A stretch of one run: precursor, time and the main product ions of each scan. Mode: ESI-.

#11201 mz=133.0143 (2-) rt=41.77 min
59.013 52
71.013 459
72.993 88
115.004 999
133.014 479

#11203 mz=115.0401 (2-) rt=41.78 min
59.013 236
71.013 41
71.050 999
73.029 89
73.040 150
91.633 51
97.030 119
115.040 508

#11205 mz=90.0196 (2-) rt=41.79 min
50.227 211
54.282 183
61.892 189
65.245 205
72.008 242
72.371 183
79.359 221
84.890 196
90.020 999
91.632 224
94.108 234
98.599 221
100.221 237
109.219 228
109.276 213

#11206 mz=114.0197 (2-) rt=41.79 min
52.019 140
72.009 137
72.993 259
96.009 999
114.020 294

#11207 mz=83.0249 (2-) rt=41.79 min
53.952 21
56.744 21
65.014 160
65.998 39
67.115 28
67.933 27
68.001 44
79.431 22
81.034 33
83.025 999
86.824 27
86.826 24
91.318 24
91.633 115

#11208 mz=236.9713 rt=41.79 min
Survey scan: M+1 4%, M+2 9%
59.013 999
133.968 110
177.958 91
194.982 123

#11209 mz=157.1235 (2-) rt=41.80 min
59.013 21
62.588 13
67.575 14
68.965 12
69.251 12
73.029 15
75.008 35
78.677 15
87.711 14
97.066 95
111.082 16
113.061 18
113.097 60
122.367 14
139.077 72
153.461 13
157.124 999
166.700 14

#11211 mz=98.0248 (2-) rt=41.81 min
68.909 5
70.029 5
72.742 5
80.014 8
84.844 5
87.138 5
98.025 999

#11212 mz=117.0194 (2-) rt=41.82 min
59.013 49
73.029 999
99.009 99
117.019 251

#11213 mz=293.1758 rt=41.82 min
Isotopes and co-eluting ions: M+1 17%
71.013 71
220.147 459
221.155 999
236.106 781

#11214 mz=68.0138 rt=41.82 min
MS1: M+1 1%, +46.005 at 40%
50.003 587
65.998 27
68.014 999

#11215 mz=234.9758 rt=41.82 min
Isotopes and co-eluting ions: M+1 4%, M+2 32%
59.013 999
131.973 84
151.077 202
175.963 74

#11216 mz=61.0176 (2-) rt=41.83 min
60.988 113
60.993 49
61.018 999

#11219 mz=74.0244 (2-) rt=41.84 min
57.993 648
58.005 146
74.024 999

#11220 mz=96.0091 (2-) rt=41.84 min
50.003 91
52.019 248
53.089 35
53.748 31
55.363 28
62.285 29
66.546 31
66.948 29
68.014 523
69.009 48
77.969 632
83.610 36
90.197 34
93.535 38
96.009 999
108.054 38

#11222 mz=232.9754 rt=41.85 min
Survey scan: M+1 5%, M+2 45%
59.013 999
188.986 60
214.914 49

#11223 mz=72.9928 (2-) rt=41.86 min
50.173 9
58.003 9
65.148 9
69.344 9
70.642 10
72.993 999
77.199 9
81.260 13
82.752 9
86.145 10

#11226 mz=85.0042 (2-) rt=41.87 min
57.993 107
63.875 6
66.286 7
67.607 6
83.025 7
85.004 999
91.632 6
95.427 6

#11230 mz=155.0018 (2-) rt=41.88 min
54.529 156
56.043 160
59.013 296
62.984 140
69.738 142
76.436 140
82.126 148
84.045 347
89.230 163
89.940 153
111.056 202
113.032 167
113.061 233
119.504 173
127.245 185
128.035 248
137.023 186
172.958 999

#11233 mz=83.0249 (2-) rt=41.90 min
65.014 129
65.998 43
68.001 63
71.800 6
81.034 7
81.138 6
83.025 999

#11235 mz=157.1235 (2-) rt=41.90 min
55.845 6
59.013 12
60.090 5
65.454 5
73.152 6
75.008 10
83.014 6
97.066 31
108.716 6
110.906 5
113.061 23
113.097 35
139.077 53
147.535 7
152.201 7
157.124 999
161.899 5

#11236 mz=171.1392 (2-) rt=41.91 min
83.050 5
109.066 6
111.082 25
127.076 21
127.113 13
153.092 16
171.139 999

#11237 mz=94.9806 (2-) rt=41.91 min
68.014 86
76.970 999
94.981 592

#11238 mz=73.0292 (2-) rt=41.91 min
52.945 9
57.944 10
62.777 9
63.062 11
65.451 8
73.029 999
76.916 11

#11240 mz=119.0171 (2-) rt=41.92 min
60.975 42
65.998 23
76.970 404
94.981 148
101.007 48
117.001 23
119.017 999
137.028 24

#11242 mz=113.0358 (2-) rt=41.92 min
57.993 235
58.029 47
68.995 217
69.034 337
71.025 79
72.009 67
85.029 67
86.025 999
96.009 157
113.036 404
129.193 41

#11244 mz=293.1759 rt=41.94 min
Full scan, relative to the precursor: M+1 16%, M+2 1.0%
71.013 66
220.147 444
221.155 999
236.106 740

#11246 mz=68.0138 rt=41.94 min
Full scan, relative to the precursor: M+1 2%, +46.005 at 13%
50.003 489
65.998 26
68.014 999

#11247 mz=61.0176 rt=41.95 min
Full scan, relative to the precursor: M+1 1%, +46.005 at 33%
60.988 56
60.993 26
61.018 999

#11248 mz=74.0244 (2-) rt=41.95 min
57.993 696
58.005 188
74.024 999

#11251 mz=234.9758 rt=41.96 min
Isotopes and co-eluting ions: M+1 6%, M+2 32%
59.013 999
131.973 87
175.962 57
216.911 43

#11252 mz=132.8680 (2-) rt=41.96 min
59.013 5
62.192 5
71.013 39
72.993 5
76.970 20
89.024 9
106.041 10
112.753 6
115.004 108
131.301 5
132.868 999
150.216 5

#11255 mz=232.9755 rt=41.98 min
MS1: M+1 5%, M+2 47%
59.013 999
188.986 59
214.914 166

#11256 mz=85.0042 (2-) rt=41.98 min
52.818 11
57.993 109
58.069 13
59.410 12
69.853 11
73.948 14
85.004 999
87.752 17
90.835 12

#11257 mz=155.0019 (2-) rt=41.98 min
59.013 689
65.661 167
78.959 188
84.045 315
90.427 168
95.050 311
96.009 214
96.970 231
111.045 208
111.057 169
111.081 323
113.061 356
113.169 172
129.924 164
131.480 164
137.061 217
144.903 208
172.958 999

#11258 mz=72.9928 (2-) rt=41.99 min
50.007 36
57.464 37
65.630 40
65.798 38
72.993 999
75.976 37
76.303 42
80.489 44
82.677 41

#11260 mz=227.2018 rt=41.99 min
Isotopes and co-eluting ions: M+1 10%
59.013 11
227.202 999

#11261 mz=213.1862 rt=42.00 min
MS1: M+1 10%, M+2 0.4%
169.124 5
213.186 999

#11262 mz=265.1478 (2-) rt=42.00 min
59.013 222
96.960 714
265.148 999

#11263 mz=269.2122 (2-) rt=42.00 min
57.034 7
59.013 50
67.308 12
71.050 22
83.050 9
97.066 13
164.931 57
166.911 138
182.942 10
184.921 58
197.191 26
208.921 80
223.207 12
225.223 119
226.932 128
250.987 8
251.202 34
269.212 999

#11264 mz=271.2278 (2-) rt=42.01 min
59.013 68
71.050 8
71.368 6
91.655 6
95.190 5
97.838 5
100.085 6
118.367 6
166.932 9
174.410 6
197.191 7
225.223 90
253.218 32
259.133 7
269.212 13
271.228 999

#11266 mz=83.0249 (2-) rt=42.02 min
53.251 6
57.322 6
59.134 6
61.179 6
61.679 6
65.014 105
65.998 19
66.449 6
67.401 6
68.001 80
70.019 7
78.724 6
81.035 8
83.025 999
88.813 7
95.138 6
100.057 7

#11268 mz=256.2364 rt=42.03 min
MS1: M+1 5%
256.236 999

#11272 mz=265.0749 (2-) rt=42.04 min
59.013 818
85.029 73
96.960 999

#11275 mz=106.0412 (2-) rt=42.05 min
64.019 88
65.014 115
68.279 5
79.030 6
85.341 6
106.041 999
118.402 5

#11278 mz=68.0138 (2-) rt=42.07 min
50.003 599
65.998 30
68.014 999

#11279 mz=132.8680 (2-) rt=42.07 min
63.564 7
71.013 12
115.004 41
132.868 999

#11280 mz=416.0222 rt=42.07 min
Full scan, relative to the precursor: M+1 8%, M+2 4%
59.013 999

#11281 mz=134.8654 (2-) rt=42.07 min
134.866 999
135.045 27

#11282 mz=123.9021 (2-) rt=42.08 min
82.029 7
82.041 19
123.902 999

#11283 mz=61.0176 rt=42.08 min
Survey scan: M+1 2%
60.993 9
61.018 999

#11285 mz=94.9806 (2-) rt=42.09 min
76.970 999
94.981 497

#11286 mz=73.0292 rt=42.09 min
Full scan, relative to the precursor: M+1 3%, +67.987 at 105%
72.993 20
73.029 999

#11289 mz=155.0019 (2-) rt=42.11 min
59.013 294
62.263 186
80.619 197
81.190 196
83.580 209
91.633 422
92.135 187
95.050 377
96.970 465
111.045 309
111.082 516
113.061 370
113.582 184
130.610 199
146.439 202
152.842 210
158.392 238
172.958 999

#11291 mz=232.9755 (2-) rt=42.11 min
59.013 999
188.986 62
214.914 149

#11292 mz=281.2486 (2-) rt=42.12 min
70.371 6
72.241 6
73.384 6
76.887 7
81.733 7
84.075 6
116.444 5
117.022 6
147.892 6
168.944 6
185.991 7
204.229 7
230.606 7
233.256 6
265.180 9
281.249 999
298.712 7
299.008 12

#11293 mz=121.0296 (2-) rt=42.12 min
50.307 12
52.705 12
55.698 13
56.389 12
59.184 15
59.505 13
59.520 12
64.577 17
78.967 18
79.478 13
80.721 14
93.035 36
94.934 14
96.978 16
119.444 13
121.030 999
132.138 16

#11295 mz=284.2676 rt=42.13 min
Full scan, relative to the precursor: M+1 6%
60.003 6
87.045 5
109.087 5
116.128 7
123.125 5
123.976 5
126.118 7
160.805 6
206.237 6
208.119 6
271.844 6
284.268 999

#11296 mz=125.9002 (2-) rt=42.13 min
125.900 999
126.056 7

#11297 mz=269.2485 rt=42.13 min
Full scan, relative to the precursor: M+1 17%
57.034 11
59.013 11
84.898 12
95.008 10
149.074 11
164.931 62
166.911 177
179.840 12
182.942 14
184.921 76
208.921 103
225.045 15
225.223 15
226.932 144
250.987 25
269.249 999

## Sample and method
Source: Mus musculus
Acquired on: Thermo Exactive Plus Orbitrap
Study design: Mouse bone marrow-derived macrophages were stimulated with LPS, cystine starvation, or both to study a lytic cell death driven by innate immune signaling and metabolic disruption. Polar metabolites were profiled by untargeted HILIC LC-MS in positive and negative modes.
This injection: method: HILIC, negative mode; material: bone marrow-derived macrophages; treatment: medium control (no LPS, complete medium); time: 9 h; genotype: wild type
Dataset: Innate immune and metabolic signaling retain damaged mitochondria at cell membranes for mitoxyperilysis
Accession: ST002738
